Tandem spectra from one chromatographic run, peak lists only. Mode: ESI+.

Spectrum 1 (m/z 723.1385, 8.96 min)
m/z: 329.2487; Int: 7.6 / m/z: 663.4312; Int: 8.3 / m/z: 663.7692; Int: 8.4 / m/z: 664.4219; Int: 7.6 / m/z: 668.1166; Int: 8.2
m/z: 668.4381; Int: 8.1 / m/z: 668.7702; Int: 12.0 / m/z: 698.7880; Int: 9.6 / m/z: 721.4871; Int: 52.9 / m/z: 723.1341; Int: 100.0

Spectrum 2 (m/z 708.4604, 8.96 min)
m/z: 117.0911; Int: 7.2 / m/z: 166.0937; Int: 9.6 / m/z: 175.1348; Int: 6.6 / m/z: 447.2691; Int: 8.4 / m/z: 648.7747; Int: 9.8
m/z: 653.4153; Int: 8.6 / m/z: 670.9547; Int: 13.5 / m/z: 679.1115; Int: 7.8 / m/z: 706.4667; Int: 27.0 / m/z: 708.4613; Int: 100.0

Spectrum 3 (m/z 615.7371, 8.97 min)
m/z: 99.0812; Int: 7.1 / m/z: 329.1927; Int: 4.5 / m/z: 329.2418; Int: 100.0 / m/z: 330.2466; Int: 26.9 / m/z: 331.2426; Int: 5.2
m/z: 335.2158; Int: 3.9 / m/z: 393.2117; Int: 4.6 / m/z: 447.2967; Int: 4.4 / m/z: 613.4456; Int: 4.9 / m/z: 615.7360; Int: 31.1

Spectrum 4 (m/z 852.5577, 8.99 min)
m/z: 99.0792; Int: 2.3 / m/z: 103.0400; Int: 2.0 / m/z: 117.0892; Int: 2.9 / m/z: 157.1170; Int: 3.1 / m/z: 175.1328; Int: 2.6
m/z: 186.1198; Int: 4.8 / m/z: 463.2519; Int: 2.3 / m/z: 809.4872; Int: 2.0 / m/z: 819.5237; Int: 2.2 / m/z: 852.5580; Int: 100.0

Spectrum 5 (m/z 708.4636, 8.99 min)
m/z: 89.0613; Int: 7.8 / m/z: 103.0379; Int: 8.6 / m/z: 117.0904; Int: 7.2 / m/z: 177.1134; Int: 11.0 / m/z: 521.3321; Int: 8.3
m/z: 648.7570; Int: 11.3 / m/z: 649.4245; Int: 8.4 / m/z: 653.7670; Int: 13.4 / m/z: 706.4616; Int: 12.9 / m/z: 708.4584; Int: 100.0

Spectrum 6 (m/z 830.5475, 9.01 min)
m/z: 103.0373; Int: 2.0 / m/z: 115.0760; Int: 3.3 / m/z: 117.0908; Int: 2.8 / m/z: 175.1334; Int: 2.9 / m/z: 186.1246; Int: 3.0
m/z: 389.2422; Int: 2.5 / m/z: 419.2177; Int: 2.4 / m/z: 738.5032; Int: 2.2 / m/z: 825.5192; Int: 2.5 / m/z: 830.5447; Int: 100.0

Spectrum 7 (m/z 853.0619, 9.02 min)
m/z: 103.0417; Int: 3.4 / m/z: 117.0902; Int: 4.2 / m/z: 157.1245; Int: 4.2 / m/z: 186.1252; Int: 7.0 / m/z: 389.2440; Int: 4.1
m/z: 637.3696; Int: 3.9 / m/z: 679.4572; Int: 3.6 / m/z: 824.5629; Int: 3.9 / m/z: 850.5572; Int: 3.4 / m/z: 853.0616; Int: 100.0

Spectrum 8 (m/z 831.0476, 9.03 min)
m/z: 175.1324; Int: 2.6 / m/z: 215.1467; Int: 2.3 / m/z: 371.2413; Int: 2.1 / m/z: 447.2923; Int: 2.2 / m/z: 449.2707; Int: 1.9
m/z: 621.3915; Int: 1.8 / m/z: 786.5151; Int: 2.2 / m/z: 801.5362; Int: 2.6 / m/z: 808.8373; Int: 1.9 / m/z: 831.0478; Int: 100.0

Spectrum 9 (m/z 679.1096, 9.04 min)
m/z: 133.0862; Int: 3.8 / m/z: 177.1086; Int: 6.5 / m/z: 402.2552; Int: 4.0 / m/z: 434.2377; Int: 4.2 / m/z: 491.2989; Int: 3.8
m/z: 564.3804; Int: 5.2 / m/z: 654.4288; Int: 4.3 / m/z: 676.4211; Int: 3.8 / m/z: 676.7535; Int: 4.2 / m/z: 679.1090; Int: 100.0

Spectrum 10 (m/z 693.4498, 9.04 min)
m/z: 117.0909; Int: 16.3 / m/z: 505.3367; Int: 9.8 / m/z: 571.3405; Int: 9.0 / m/z: 634.0875; Int: 7.9 / m/z: 646.7195; Int: 7.3
m/z: 668.7747; Int: 7.7 / m/z: 669.0935; Int: 7.5 / m/z: 673.4354; Int: 8.3 / m/z: 690.1600; Int: 7.3 / m/z: 693.4486; Int: 100.0

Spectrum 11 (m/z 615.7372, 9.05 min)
m/z: 87.0460; Int: 20.2 / m/z: 117.0941; Int: 25.0 / m/z: 157.1234; Int: 20.2 / m/z: 221.1341; Int: 21.5 / m/z: 255.1628; Int: 22.9
m/z: 371.2356; Int: 19.8 / m/z: 395.7231; Int: 24.9 / m/z: 433.2834; Int: 18.2 / m/z: 505.3230; Int: 26.0 / m/z: 615.7340; Int: 100.0

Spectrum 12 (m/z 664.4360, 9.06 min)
m/z: 133.0852; Int: 3.7 / m/z: 175.1293; Int: 3.4 / m/z: 177.1109; Int: 4.2 / m/z: 389.2445; Int: 3.5 / m/z: 418.2436; Int: 4.2
m/z: 655.3853; Int: 6.2 / m/z: 661.4086; Int: 3.5 / m/z: 661.7488; Int: 3.5 / m/z: 662.4405; Int: 5.6 / m/z: 664.4335; Int: 100.0

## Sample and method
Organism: Mus musculus
Acquired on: maXis
Method: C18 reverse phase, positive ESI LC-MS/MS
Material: feces
Treatment: 3SL in drinking water
Treatment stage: Treatment
Time: day of treatment: d7
